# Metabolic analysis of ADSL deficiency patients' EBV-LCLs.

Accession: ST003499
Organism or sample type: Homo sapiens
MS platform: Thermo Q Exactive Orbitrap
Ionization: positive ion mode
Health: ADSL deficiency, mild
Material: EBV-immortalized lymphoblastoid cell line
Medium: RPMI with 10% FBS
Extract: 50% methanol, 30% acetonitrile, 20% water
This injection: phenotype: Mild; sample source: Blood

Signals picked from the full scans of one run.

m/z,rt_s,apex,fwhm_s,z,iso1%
131.118,657,7.8e4,11,-,-
115.095,657,7.8e4,11,-,-
190.127,658,3.0e5,49,-,-
239.983,658,2.1e5,6,-,-
160.181,658,1.1e5,18,-,-
197.117,658,1.0e5,9,-,-
229.119,658,1.0e5,20,-,-
280.165,658,9.3e4,28,-,-
204.123,658,9.1e4,14,-,-
432.069,658,8.5e4,16,-,-
137.984,658,7.8e4,13,-,-
220.182,658,7.7e4,10,-,-
174.076,658,7.5e4,13,-,-
126.091,658,7.4e4,16,-,-
199.990,659,3.3e5,11,-,-
251.054,659,2.2e5,16,-,-
219.097,659,1.6e5,8,-,-
216.123,659,1.5e5,20,-,-
187.108,659,1.5e5,23,-,-
333.177,659,1.2e5,9,-,-
205.118,659,1.1e5,29,-,-
215.125,659,1.0e5,20,-,-
158.173,659,1.0e5,16,-,-
185.128,659,7.8e4,8,-,-
261.145,659,7.6e4,8,-,-
333.028,661,4.0e5,9,-,-
355.010,661,2.5e5,8,-,-
144.066,661,1.7e5,16,-,-
461.139,661,1.6e5,8,-,-
295.166,661,1.3e5,13,-,-
113.071,661,1.2e5,21,-,-
186.124,661,1.2e5,20,-,-
254.044,661,1.1e5,8,-,-
88.039,662,5.8e5,11,-,-
198.085,662,5.1e5,10,-,-
162.076,662,4.6e5,9,-,-
116.034,662,2.3e5,11,-,-
157.061,662,2.1e5,10,-,-
74.024,662,1.6e5,6,-,-
95.024,662,9.9e4,20,-,-
383.057,663,2.4e5,8,-,-
424.363,663,1.8e5,24,-,-
361.075,664,6.5e5,6,-,-
473.138,664,4.7e5,10,-,-
606.249,664,1.9e5,10,-,-
270.148,666,5.3e5,20,-,-
340.028,666,2.9e5,11,-,-
428.179,666,2.1e5,9,-,-
513.138,666,1.1e5,5,-,-
156.042,667,9.3e5,14,-,-
166.026,667,5.0e5,15,-,-
339.108,667,3.7e5,9,-,-
550.205,667,3.7e5,6,-,-
531.136,667,3.2e5,9,-,-
377.150,667,3.1e5,11,-,-
86.096,667,3.0e5,5,-,-
391.284,667,2.7e5,9,-,-
245.113,668,8.8e5,11,-,-
388.254,668,5.1e5,11,-,-
84.044,668,4.6e5,10,-,-
152.047,668,3.2e5,9,-,-
212.128,668,2.7e5,15,-,-
281.057,668,2.4e5,4,-,-
399.132,668,1.6e5,15,-,-
183.468,668,1.3e5,12,-,-
297.588,669,5.9e5,6,-,-
449.088,669,5.3e5,11,-,-
86.096,669,3.4e5,6,-,-
167.082,669,2.3e5,7,-,-
469.070,669,1.2e5,20,-,-
184.682,669,1.1e5,10,-,-
71.072,669,1.0e5,15,-,-
600.209,671,9.4e5,10,1,27
228.037,671,9.0e5,16,-,-
184.089,671,8.6e5,14,-,-
495.120,671,7.9e5,13,1,11
264.047,671,7.3e5,17,-,-
263.049,671,7.3e5,12,-,-
311.599,671,3.2e5,11,-,-
86.095,671,2.6e5,9,-,-
242.127,671,2.3e5,10,-,-
80.973,671,1.2e5,13,-,-
336.577,671,1.1e5,11,-,-
91.979,671,9.8e4,14,-,-
184.055,672,7.8e5,14,-,-
433.117,672,3.7e5,11,-,-
411.103,672,3.5e5,6,-,-
247.082,672,2.4e5,16,-,-
184.278,672,1.8e5,8,-,-
656.253,673,7.2e5,11,-,-
222.029,673,7.0e5,16,-,-
98.984,673,6.7e5,5,-,-
325.610,673,4.0e5,8,-,-
403.132,673,2.9e5,10,-,-
145.134,673,2.3e5,117,-,-
119.118,673,2.3e5,11,-,-
308.580,673,2.3e5,7,-,-
350.327,673,1.8e5,5,-,-
124.089,673,1.3e5,12,-,-
268.030,674,3.5e5,16,-,-
140.011,676,4.0e5,36,-,-
461.139,676,3.3e5,14,-,-
339.621,676,2.5e5,19,-,-
306.076,676,1.5e5,24,-,-
186.053,677,1.7e5,9,-,-
88.076,678,8.9e5,8,-,-
192.032,678,8.1e5,11,-,-
576.193,678,5.1e5,10,-,-
184.054,678,2.7e5,10,-,-
427.154,678,2.7e5,11,-,-
146.027,678,2.5e5,15,-,-
252.049,678,2.3e5,14,-,-
334.002,678,2.2e5,15,-,-
225.135,678,1.7e5,221,-,-
468.390,678,1.7e5,11,-,-
343.123,678,1.2e5,8,-,-
365.105,679,3.9e5,13,-,-
184.007,679,3.6e5,11,-,-
360.150,679,2.6e5,14,-,-
212.126,679,2.4e5,8,-,-
129.066,679,2.4e5,139,-,-
336.140,679,2.1e5,8,-,-
333.169,679,1.9e5,11,-,-
114.055,679,1.7e5,45,-,-
134.081,679,1.5e5,19,-,-
424.363,679,1.3e5,77,-,-
101.107,679,1.3e5,9,-,-
548.171,679,1.2e5,8,-,-
226.107,679,1.1e5,9,-,-
275.258,679,1.1e5,19,-,-
426.047,679,1.1e5,18,-,-
212.180,679,1.0e5,13,-,-
112.039,679,9.5e4,11,-,-
235.075,679,9.2e4,14,-,-
321.140,681,9.3e5,10,-,-
103.955,681,2.4e5,189,-,-
217.118,681,1.6e5,6,-,-
212.012,681,1.2e5,9,-,-
105.954,681,1.2e5,23,-,-
520.333,681,9.2e4,35,-,-
432.068,681,9.2e4,20,-,-
132.077,682,3.4e5,25,-,-
256.175,682,1.5e5,13,-,-
208.108,682,1.4e5,68,-,-
139.050,682,1.4e5,8,-,-
577.196,682,1.0e5,8,-,-
254.139,682,9.9e4,267,-,-
126.074,683,1.4e5,71,-,-
203.103,683,1.3e5,397,-,-
232.041,683,1.2e5,42,-,-
100.039,683,1.1e5,28,-,-
175.108,683,1.1e5,18,-,-
352.055,683,1.1e5,20,-,-
212.077,683,1.1e5,10,-,-
249.145,683,7.8e4,11,-,-
231.098,684,6.7e5,11,-,-
228.084,686,1.2e5,42,-,-
198.186,686,1.2e5,21,-,-
205.082,686,8.2e4,13,-,-
154.044,686,7.2e4,18,-,-
74.096,687,6.6e5,26,-,-
276.119,687,6.4e5,9,1,11
111.067,687,2.1e5,51,-,-
126.137,687,1.1e5,47,-,-
255.065,688,1.9e5,8,-,-
131.082,688,1.2e5,48,-,-
158.173,688,1.1e5,46,-,-
256.059,688,1.1e5,20,-,-
166.086,688,1.1e5,293,-,-
296.918,688,8.1e4,15,-,-
124.076,688,7.8e4,11,-,-
300.202,689,2.1e5,404,-,-
231.134,689,8.4e4,20,-,-
224.972,689,7.8e4,6,-,-
184.980,691,1.2e5,8,-,-
112.051,692,2.0e5,14,-,-
245.150,692,1.6e5,85,-,-
180.102,692,1.0e5,267,-,-
318.900,692,7.3e4,15,-,-
325.043,693,4.6e5,11,-,-
405.200,693,3.3e5,48,-,-
560.079,693,2.6e5,10,-,-
309.138,693,1.3e5,23,-,-
170.129,693,1.2e5,97,-,-
347.025,693,1.2e5,8,-,-
226.180,693,8.6e4,110,-,-
117.091,693,7.7e4,62,-,-
364.342,693,7.4e4,11,-,-
115.075,695,9.9e4,115,-,-
109.076,695,9.7e4,34,-,-
306.181,695,9.6e4,9,-,-
215.023,695,7.4e4,21,-,-
275.104,696,7.9e5,40,1,10
146.092,696,1.9e5,57,-,-
226.068,696,1.7e5,42,-,-
155.082,696,1.0e5,188,-,-
136.097,696,1.0e5,15,-,-
496.421,696,9.6e4,68,-,-
159.113,696,7.5e4,14,-,-
298.097,697,1.4e5,30,-,-
228.269,697,9.1e4,27,-,-
348.990,697,9.1e4,42,-,-
237.076,697,7.9e4,33,-,-
140.068,698,1.6e5,16,-,-
262.104,698,1.1e5,8,-,-
208.128,698,1.1e5,108,-,-
225.085,698,9.7e4,28,-,-
302.063,698,9.3e4,14,-,-
203.053,700,7.2e5,11,1,11
244.079,700,5.4e5,14,-,-
301.071,700,1.3e5,9,-,-
425.044,700,1.2e5,14,-,-
237.170,700,9.0e4,229,-,-
88.076,701,8.5e5,8,1,7
422.036,701,6.1e5,10,1,10
652.053,701,4.8e5,13,-,-
162.113,701,2.1e5,10,-,-
212.128,701,2.0e5,16,-,-
117.066,701,1.7e5,144,-,-
234.065,701,1.6e5,32,-,-
87.092,701,1.5e5,47,-,-
169.058,701,1.5e5,5,-,-
234.089,701,1.4e5,18,-,-
148.080,701,1.4e5,8,-,-
103.087,701,1.3e5,49,-,-
290.161,701,9.0e4,136,-,-
212.179,701,8.7e4,55,-,-
168.069,701,8.0e4,25,-,-
84.044,701,7.5e4,20,-,-
172.110,701,7.4e4,36,-,-
138.055,702,7.9e5,11,1,8
193.095,702,7.7e5,14,1,9
405.009,702,2.8e5,10,-,-
160.181,702,1.7e5,42,-,-
234.067,702,1.4e5,16,-,-
205.108,702,1.2e5,39,-,-
250.093,702,9.5e4,15,-,-
96.044,702,9.0e4,39,-,-
354.285,702,8.5e4,110,-,-
220.118,702,7.5e4,30,-,-
126.055,703,3.6e5,268,-,-
98.984,703,3.5e5,20,-,-
144.066,703,3.3e5,10,-,-
168.066,703,2.0e5,13,-,-
269.111,703,1.2e5,36,-,-
335.158,703,1.2e5,39,-,-
380.337,703,9.8e4,77,-,-
406.203,703,9.1e4,38,-,-
150.055,703,7.7e4,8,-,-
147.113,703,7.3e4,14,-,-
674.035,705,3.0e5,14,-,-
148.087,705,1.4e5,118,-,-
209.069,705,1.1e5,24,-,-
242.158,705,9.3e4,110,-,-
653.056,705,9.0e4,11,-,-
234.025,705,8.5e4,6,-,-
183.110,706,3.8e5,11,-,-
161.129,706,2.7e5,15,-,-
143.118,706,2.1e5,152,-,-
358.050,706,8.7e4,28,-,-
158.118,706,8.6e4,34,-,-
98.060,706,7.5e4,65,-,-
157.170,707,9.1e5,261,-,-
161.092,707,8.8e4,392,-,-
171.120,707,8.3e4,57,-,-
125.084,707,8.2e4,53,-,-
615.155,708,2.3e5,8,-,-
274.092,708,1.4e5,10,-,-
292.103,708,1.3e5,8,-,-
225.123,708,8.8e4,249,-,-
240.171,708,7.8e4,57,-,-
324.059,710,2.9e5,11,-,-
256.059,710,9.0e4,11,-,-
168.946,711,3.8e5,17,-,-
248.170,711,1.2e5,89,-,-
181.122,711,9.8e4,77,-,-
164.982,711,7.9e4,41,-,-
105.042,712,4.1e5,44,-,-
309.204,712,1.9e5,17,-,-
137.984,712,1.6e5,43,-,-
318.900,712,8.7e4,14,-,-
186.944,712,8.2e4,11,-,-
136.950,712,7.9e4,19,-,-
349.054,714,4.0e5,10,-,-
234.918,714,3.6e5,14,-,-
202.922,714,3.4e5,15,-,-
274.910,714,2.1e5,13,-,-
268.893,714,1.8e5,13,-,-
270.181,714,1.3e5,18,-,-
296.918,714,1.3e5,13,-,-
350.987,714,7.7e4,36,-,-
144.927,715,1.3e5,17,-,-
162.929,715,1.0e5,24,-,-
308.886,715,1.0e5,11,-,-
235.169,715,7.9e4,28,-,-
371.036,715,7.9e4,5,-,-
128.107,715,7.9e4,20,-,-
203.956,716,1.3e5,18,-,-
280.165,716,1.2e5,54,-,-
335.074,717,5.6e5,9,-,-
218.125,717,3.6e5,11,-,-
100.112,717,2.6e5,225,-,-
137.046,717,2.2e5,10,-,-
357.056,717,8.3e4,6,-,-
92.071,717,8.2e4,24,-,-
141.051,717,7.8e4,51,-,-
146.165,719,4.1e5,47,-,-
295.150,719,1.4e5,13,-,-
74.060,719,1.2e5,72,-,-
272.150,719,1.1e5,111,-,-
226.905,719,1.1e5,9,-,-
164.930,720,4.2e5,8,-,-
142.026,720,2.8e5,14,-,-
232.140,720,1.6e5,6,-,-
186.912,720,1.5e5,9,-,-
114.066,720,1.4e5,27,-,-
239.089,720,1.0e5,38,-,-
220.926,720,9.2e4,5,-,-
140.021,720,8.8e4,66,-,-
330.073,720,8.3e4,9,-,-
252.159,720,8.1e4,233,-,-
204.922,720,7.5e4,5,-,-
261.121,721,5.1e5,47,-,-
198.124,721,1.7e5,44,-,-
283.175,721,9.1e4,38,-,-
217.950,721,7.8e4,15,-,-
237.196,721,7.5e4,86,-,-
559.158,722,1.7e5,8,-,-
171.077,722,1.4e5,79,-,-
120.066,722,1.4e5,85,-,-
216.123,722,1.2e5,70,-,-
118.061,722,1.1e5,46,-,-
212.112,722,1.0e5,27,-,-
360.047,722,8.8e4,43,-,-
168.102,722,8.6e4,81,-,-
174.087,722,8.2e4,56,-,-
212.106,724,3.2e5,94,-,-
249.135,724,1.8e5,114,-,-
212.063,724,1.6e5,9,-,-
133.061,724,1.0e5,37,-,-
246.134,724,1.0e5,266,-,-
212.010,724,9.6e4,22,-,-
664.116,724,8.9e4,9,-,-
268.154,724,8.8e4,25,-,-
201.160,724,7.6e4,19,-,-
232.128,724,7.6e4,25,-,-
639.125,725,6.6e5,9,1,22
450.019,725,4.9e5,15,1,14
506.014,725,1.4e5,10,-,-
212.078,725,1.1e5,6,-,-
182.081,725,9.7e4,57,-,-
212.087,726,3.8e5,46,-,-
324.059,726,3.6e5,11,-,-
257.149,726,2.0e5,386,-,-
212.081,728,1.4e5,16,-,-
137.059,728,8.6e4,17,-,-
98.984,729,3.7e5,10,-,-
293.098,729,1.4e5,22,-,-
512.415,729,9.3e4,24,-,-
155.118,729,9.2e4,18,-,-
212.128,730,1.5e5,11,-,-
215.103,730,1.1e5,110,-,-
123.092,730,1.1e5,72,-,-
264.159,730,9.0e4,361,-,-
283.154,730,7.5e4,10,-,-
218.984,731,4.2e5,49,-,-
250.988,731,1.6e5,53,-,-
316.961,731,1.5e5,22,-,-
430.862,731,1.2e5,33,-,-
433.887,731,1.0e5,15,-,-
288.253,731,9.7e4,76,-,-
243.026,731,8.9e4,19,-,-
117.102,731,7.4e4,43,-,-
358.876,733,2.2e5,38,-,-
176.962,733,2.1e5,23,-,-
336.894,733,1.9e5,22,-,-
98.984,734,4.1e5,13,-,-
338.902,734,1.7e5,46,-,-
184.048,734,1.5e5,10,-,-
373.911,734,1.4e5,23,-,-
416.861,734,1.3e5,23,-,-
140.071,734,1.2e5,213,-,-
709.935,734,1.0e5,11,-,-
225.148,734,9.3e4,76,-,-
143.107,734,9.1e4,42,-,-
188.958,734,8.3e4,54,-,-
219.134,734,8.0e4,62,-,-
482.806,734,7.9e4,20,-,-
260.011,735,2.0e5,49,-,-
147.984,735,1.3e5,189,-,-
279.686,735,1.1e5,17,-,-
438.842,736,3.5e5,23,-,-
191.066,738,1.4e5,8,-,-
95.024,738,7.2e4,28,-,-
447.068,739,2.9e5,10,-,-
460.824,739,2.6e5,24,-,-
210.113,739,1.0e5,93,-,-
109.065,739,9.4e4,17,-,-
190.957,739,7.5e4,34,-,-
205.118,740,1.0e5,146,-,-
